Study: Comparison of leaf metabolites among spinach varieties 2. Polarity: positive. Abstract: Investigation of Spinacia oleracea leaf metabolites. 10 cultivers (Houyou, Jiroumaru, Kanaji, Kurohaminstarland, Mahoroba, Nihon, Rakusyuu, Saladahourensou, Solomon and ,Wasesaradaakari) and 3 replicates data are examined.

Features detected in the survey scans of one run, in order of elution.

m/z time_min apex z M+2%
611.288 26.32 1.4e4 - -
502.550 26.35 2.5e4 - -
779.277 26.35 2.2e4 - -
1123.675 26.39 3.2e4 - -
266.233 26.39 2.2e4 - -
502.528 26.42 3.1e4 - -
539.598 26.42 1.9e4 - -
394.852 26.44 3.8e4 - -
425.224 26.44 3.5e4 - -
1298.597 26.47 2.1e4 - -
1263.560 26.50 4.5e4 1 -
381.036 26.50 1.8e4 - -
809.395 26.50 1.7e4 - -
552.797 26.54 4.4e4 - -
502.542 26.54 3.7e4 - -
378.031 26.57 1.5e4 - -
661.358 26.60 1.9e4 - -
266.233 26.60 1.7e4 - -
812.414 26.64 4.2e4 - -
653.135 26.64 2.8e4 - -
680.372 26.64 2.6e4 - -
957.468 26.64 2.4e4 - -
789.725 26.64 2.1e4 - -
552.806 26.67 4.2e4 - -
789.710 26.67 4.2e4 - -
394.863 26.67 3.6e4 - -
502.555 26.67 3.4e4 - -
1381.950 26.67 3.4e4 - -
425.235 26.67 3.2e4 - -
921.319 26.67 2.9e4 - -
1105.577 26.67 2.9e4 - -
502.561 26.67 1.9e4 - -
394.859 26.71 3.3e4 - -
460.667 26.71 2.6e4 - -
502.546 26.71 2.4e4 - -
807.342 26.74 2.6e4 - -
327.635 26.74 1.5e4 - -
345.511 26.74 1.3e4 - -
825.425 26.78 4.2e4 1 -
987.479 26.78 4.0e4 1 -
552.813 26.78 3.5e4 - -
394.868 26.78 3.3e4 - -
425.241 26.78 2.7e4 - -
971.484 26.78 2.5e4 - -
460.677 26.78 2.3e4 - -
368.544 26.78 1.9e4 - -
269.799 26.78 1.8e4 - -
1151.534 26.78 1.5e4 - -
551.351 26.81 1.3e4 - -
215.841 26.84 1.6e4 - -
381.036 26.84 1.5e4 - -
368.538 26.88 2.1e4 - -
359.740 26.88 1.8e4 - -
215.842 26.88 1.7e4 - -
541.613 26.91 2.9e4 - -
552.775 26.91 2.0e4 - -
609.266 26.91 1.9e4 - -
502.526 26.91 1.8e4 - -
425.217 26.91 1.7e4 - -
460.650 26.91 1.6e4 - -
616.290 26.93 2.1e4 - -
539.601 26.93 1.9e4 - -
269.805 26.93 1.8e4 - -
215.844 26.93 1.7e4 - -
1384.633 26.96 4.5e4 1 -
236.185 26.96 2.4e4 - -
539.593 26.96 2.4e4 - -
1089.506 26.96 2.1e4 - -
394.853 27.00 3.9e4 - -
921.301 27.00 3.7e4 - -
502.539 27.00 3.6e4 - -
359.731 27.00 2.0e4 - -
269.802 27.00 1.9e4 - -
179.868 27.00 1.5e4 - -
179.870 27.00 1.4e4 - -
1124.679 27.06 1.9e4 - -
502.526 27.09 3.1e4 - -
541.281 27.11 4.3e4 - -
1252.592 27.11 3.7e4 - -
679.368 27.11 2.3e4 - -
1103.521 27.11 2.3e4 - -
812.419 27.17 1.7e4 - -
173.700 27.17 1.4e4 - -
789.693 27.19 4.3e4 - -
425.228 27.19 4.1e4 - -
368.532 27.19 3.0e4 - -
1070.955 27.19 2.9e4 - -
460.665 27.22 2.8e4 - -
1041.126 27.22 2.8e4 1 -
345.499 27.22 2.6e4 - -
325.176 27.22 1.7e4 - -
521.104 27.22 1.7e4 - -
521.074 27.22 1.6e4 - -
359.757 27.22 1.4e4 - -
789.665 27.25 4.4e4 - -
921.272 27.25 3.1e4 - -
260.550 27.25 2.3e4 - -
394.838 27.25 2.0e4 - -
325.174 27.25 1.7e4 - -
502.531 27.28 4.4e4 - -
425.222 27.28 4.2e4 - -
173.701 27.28 4.1e4 - -
460.656 27.28 3.9e4 - -
368.527 27.30 3.0e4 - -
425.211 27.30 2.4e4 - -
1129.363 27.30 2.2e4 - -
1070.456 27.30 2.1e4 1 -
325.167 27.30 1.7e4 - -
552.777 27.36 4.3e4 - -
614.217 27.36 4.0e4 - -
825.389 27.36 1.7e4 - -
345.487 27.36 1.6e4 - -
1123.670 27.36 1.5e4 - -
614.235 27.36 1.3e4 - -
789.705 27.38 3.5e4 - -
614.187 27.41 4.2e4 - -
552.769 27.41 3.1e4 - -
1105.515 27.41 3.1e4 - -
460.650 27.41 2.9e4 - -
368.520 27.41 2.4e4 - -
690.949 27.44 2.7e4 - -
667.151 27.44 1.7e4 - -
539.612 27.46 1.5e4 - -
812.416 27.49 2.4e4 - -
269.802 27.49 2.0e4 - -
359.734 27.49 1.9e4 - -
266.233 27.49 1.7e4 - -
215.840 27.52 1.6e4 - -
394.841 27.55 3.2e4 - -
502.529 27.61 3.5e4 - -
616.290 27.61 3.0e4 - -
215.841 27.61 1.8e4 - -
425.215 27.64 2.9e4 - -
1277.574 27.64 2.8e4 - -
368.522 27.64 2.1e4 - -
382.030 27.64 1.4e4 - -
266.233 27.67 1.7e4 - -
1381.888 27.70 3.4e4 - -
179.868 27.70 1.7e4 - -
405.207 27.70 1.5e4 - -
539.590 27.73 1.9e4 - -
381.036 27.73 1.7e4 - -
269.798 27.73 1.6e4 - -
325.177 27.73 1.4e4 - -
541.281 27.78 3.8e4 - -
679.369 27.78 3.5e4 - -
1120.549 27.78 3.3e4 1 -
539.605 27.78 2.1e4 - -
825.426 27.78 2.1e4 - -
215.843 27.78 1.7e4 - -
539.581 27.78 1.4e4 - -
394.867 27.81 2.8e4 - -
502.554 27.81 2.6e4 - -
359.738 27.81 2.1e4 - -
425.225 27.84 3.7e4 - -
1381.925 27.84 3.2e4 - -
154.173 27.84 1.3e4 - -
552.808 27.87 3.1e4 - -
921.310 27.90 3.4e4 - -
460.658 27.90 2.9e4 - -
691.008 27.90 2.1e4 - -
269.801 27.90 2.1e4 - -
469.354 27.90 1.8e4 - -
359.741 27.90 1.6e4 - -
327.638 27.90 1.5e4 - -
552.800 27.93 4.3e4 - -
425.231 27.93 3.2e4 - -
1145.535 27.93 2.8e4 1 -
266.233 27.93 1.6e4 - -
345.501 27.93 1.6e4 - -
541.282 27.96 4.2e4 - -
269.804 27.96 1.9e4 - -
394.870 27.99 4.2e4 - -
789.724 27.99 4.1e4 - -
460.679 27.99 3.8e4 - -
425.243 27.99 3.5e4 - -
502.559 27.99 3.5e4 - -
921.338 27.99 3.0e4 - -
368.544 27.99 2.8e4 - -
611.288 27.99 1.9e4 - -
345.510 27.99 1.8e4 - -
614.225 28.02 4.4e4 - -
359.728 28.02 1.7e4 - -
215.844 28.02 1.6e4 - -
614.205 28.05 4.5e4 - -
541.611 28.05 1.6e4 - -
539.609 28.08 1.7e4 - -
1039.194 28.12 3.9e4 1 -
425.233 28.12 3.5e4 - -
368.537 28.12 2.7e4 - -
345.502 28.12 2.0e4 - -
266.233 28.12 1.5e4 - -
178.372 28.12 1.3e4 - -
394.847 28.15 3.9e4 - -
425.218 28.15 3.5e4 - -
502.528 28.15 3.4e4 - -
1143.381 28.15 2.5e4 - -
1077.460 28.15 2.4e4 2 -
368.523 28.15 2.3e4 - -
345.491 28.15 2.0e4 - -
1105.521 28.18 3.4e4 - -
460.652 28.18 3.3e4 - -
394.844 28.18 3.1e4 - -
1175.543 28.18 2.5e4 1 -
534.604 28.18 1.9e4 - -
394.834 28.18 1.8e4 - -
1097.717 28.18 1.8e4 - -
614.174 28.18 1.5e4 - -
1192.568 28.18 1.4e4 - -
178.373 28.21 2.8e4 - -
1069.155 28.21 2.6e4 - -
552.772 28.23 4.1e4 - -
789.662 28.23 3.7e4 - -
1144.384 28.23 2.5e4 - -
1055.193 28.23 1.4e4 - -
502.536 28.26 3.5e4 - -
368.529 28.26 3.0e4 - -
789.694 28.29 4.0e4 - -
921.303 28.29 3.2e4 - -
1381.923 28.29 3.0e4 - -
1077.957 28.29 1.5e4 - -
552.810 28.32 4.2e4 - -
921.330 28.32 2.9e4 - -
502.554 28.32 2.9e4 - -
460.677 28.32 2.6e4 - -
425.240 28.32 2.6e4 - -
823.373 28.37 3.6e4 1 -
1123.675 28.37 3.2e4 - -
839.370 28.37 1.6e4 - -
502.544 28.40 3.3e4 - -
215.841 28.40 1.6e4 - -
215.840 28.40 1.6e4 - -
1277.574 28.42 2.9e4 - -
236.185 28.42 2.6e4 - -
789.658 28.45 4.2e4 - -
394.836 28.45 4.2e4 - -
541.281 28.45 3.9e4 3 -
269.802 28.45 2.1e4 - -
359.731 28.45 1.9e4 - -
539.586 28.45 1.5e4 - -
394.829 28.45 1.4e4 - -
154.174 28.45 1.3e4 - -
425.217 28.47 2.9e4 - -
460.651 28.47 2.7e4 - -
368.524 28.47 1.9e4 - -
609.266 28.47 1.8e4 - -
359.740 28.47 1.7e4 - -
179.870 28.47 1.4e4 - -
614.220 28.53 3.4e4 - -
552.798 28.53 2.8e4 - -
1124.679 28.53 2.0e4 - -
1105.532 28.55 2.9e4 - -
394.850 28.58 3.8e4 - -
460.660 28.58 3.2e4 - -
469.354 28.58 2.3e4 - -
1120.725 28.58 1.9e4 - -
266.233 28.58 1.5e4 - -
425.223 28.61 3.4e4 - -
359.727 28.61 1.5e4 - -
789.680 28.63 4.0e4 - -
552.778 28.63 3.9e4 - -
394.846 28.63 3.3e4 - -
502.526 28.63 2.8e4 - -
425.212 28.63 2.1e4 - -
539.603 28.63 1.9e4 - -
539.581 28.63 1.8e4 - -
345.488 28.63 1.4e4 - -
1097.699 28.63 1.4e4 - -
325.165 28.63 1.3e4 - -
502.535 28.66 3.4e4 - -
1381.904 28.66 3.3e4 - -
921.289 28.66 3.1e4 - -
1305.568 28.66 2.2e4 - -
359.729 28.66 2.1e4 - -
269.800 28.66 1.9e4 - -
1278.580 28.69 2.7e4 - -
690.962 28.72 3.8e4 - -
614.191 28.72 3.5e4 - -
394.840 28.72 2.7e4 - -
1409.532 28.72 2.0e4 - -
179.868 28.72 1.7e4 - -
368.528 28.76 2.8e4 - -
1381.934 28.79 3.2e4 - -
1013.491 28.79 3.0e4 - -
679.369 28.79 2.4e4 - -
425.239 28.79 1.9e4 - -
503.337 28.79 1.8e4 - -
345.503 28.79 1.5e4 - -
921.302 28.82 3.0e4 - -
368.536 28.82 1.9e4 - -
327.643 28.82 1.3e4 - -
552.791 28.86 4.4e4 - -
425.228 28.86 3.2e4 - -
1025.882 28.86 2.8e4 - -
215.842 28.86 1.9e4 - -
969.347 28.89 2.7e4 - -
236.185 28.89 2.7e4 - -
611.288 28.89 2.3e4 - -
539.597 28.89 2.1e4 - -
179.868 28.89 1.9e4 - -
539.580 28.89 1.6e4 - -
807.623 28.92 3.3e4 - -
502.558 28.92 2.9e4 - -
969.746 28.92 2.6e4 - -
969.145 28.92 2.4e4 - -
969.946 28.92 1.7e4 - -
378.030 28.92 1.3e4 - -
394.869 28.95 3.3e4 - -
425.244 28.95 3.1e4 - -
921.335 28.95 2.7e4 - -
1294.602 28.98 3.5e4 - -
1012.765 28.98 1.8e4 - -
266.233 28.98 1.6e4 - -
1097.715 28.98 1.3e4 - -
614.202 29.01 4.0e4 - -
969.546 29.01 2.9e4 - -
215.842 29.01 2.0e4 - -
1013.167 29.01 1.9e4 3 -
539.583 29.01 1.8e4 - -
843.973 29.04 4.1e4 3 -
789.705 29.04 3.4e4 - -
502.546 29.04 1.7e4 - -
460.670 29.07 2.5e4 - -
1013.365 29.07 2.0e4 - -
1013.564 29.07 2.0e4 - -
368.543 29.07 2.0e4 - -
539.588 29.07 1.8e4 - -
1012.968 29.10 3.3e4 - -
1381.959 29.10 3.1e4 - -
425.239 29.10 3.0e4 - -
502.552 29.10 2.8e4 - -
844.974 29.10 2.3e4 - -
359.728 29.10 1.7e4 - -
345.510 29.10 1.4e4 - -
552.808 29.13 3.9e4 - -
789.718 29.13 3.8e4 - -
844.808 29.13 3.4e4 - -
1105.589 29.13 3.1e4 - -
460.675 29.13 2.8e4 - -
394.871 29.13 2.6e4 - -
460.681 29.13 1.8e4 - -
691.014 29.16 3.7e4 - -
812.415 29.16 2.1e4 - -
394.860 29.22 3.3e4 - -
460.665 29.24 2.3e4 - -
460.652 29.24 1.8e4 - -
552.786 29.27 4.4e4 - -
690.975 29.27 4.0e4 - -
614.203 29.27 4.0e4 - -
394.853 29.27 3.2e4 - -
1105.534 29.27 2.7e4 - -
460.658 29.27 2.5e4 - -
269.801 29.27 1.9e4 - -
541.613 29.27 1.4e4 - -
394.847 29.30 2.1e4 - -
469.354 29.33 2.2e4 - -
789.724 29.36 3.0e4 - -
539.605 29.36 2.1e4 - -
382.030 29.36 1.5e4 - -
502.559 29.39 1.9e4 - -
541.616 29.39 1.6e4 - -
460.680 29.39 1.4e4 - -
1105.583 29.42 3.0e4 - -
394.874 29.42 2.1e4 - -
266.233 29.45 1.7e4 - -
552.790 29.48 3.9e4 - -
502.540 29.48 2.9e4 - -
551.352 29.48 2.0e4 - -
179.869 29.48 1.6e4 - -
345.501 29.48 1.5e4 - -
552.775 29.56 1.6e4 - -
535.109 29.56 1.6e4 - -
378.030 29.56 1.4e4 - -
460.664 29.59 2.4e4 - -
614.192 29.65 2.1e4 - -
789.661 29.65 1.4e4 - -
469.354 29.71 2.2e4 - -
269.805 29.71 1.9e4 - -
789.693 29.74 3.8e4 - -
394.856 29.74 3.3e4 - -
789.677 29.74 1.6e4 - -
552.793 29.76 4.2e4 - -
425.230 29.76 3.0e4 - -
394.864 29.79 3.5e4 - -
425.238 29.79 2.8e4 - -
311.222 29.82 2.8e4 - -
812.417 29.82 2.7e4 - -
359.733 29.82 2.3e4 - -
539.595 29.82 1.8e4 - -
552.808 29.85 4.0e4 - -
346.259 29.85 2.0e4 - -
974.524 29.85 2.0e4 - -
614.239 29.87 4.1e4 - -
394.870 29.87 3.0e4 - -
327.644 29.87 1.6e4 - -
266.233 29.87 1.4e4 - -
789.715 29.90 3.5e4 - -
368.540 29.90 2.1e4 - -
1045.360 29.90 1.6e4 - -
345.506 29.90 1.3e4 - -
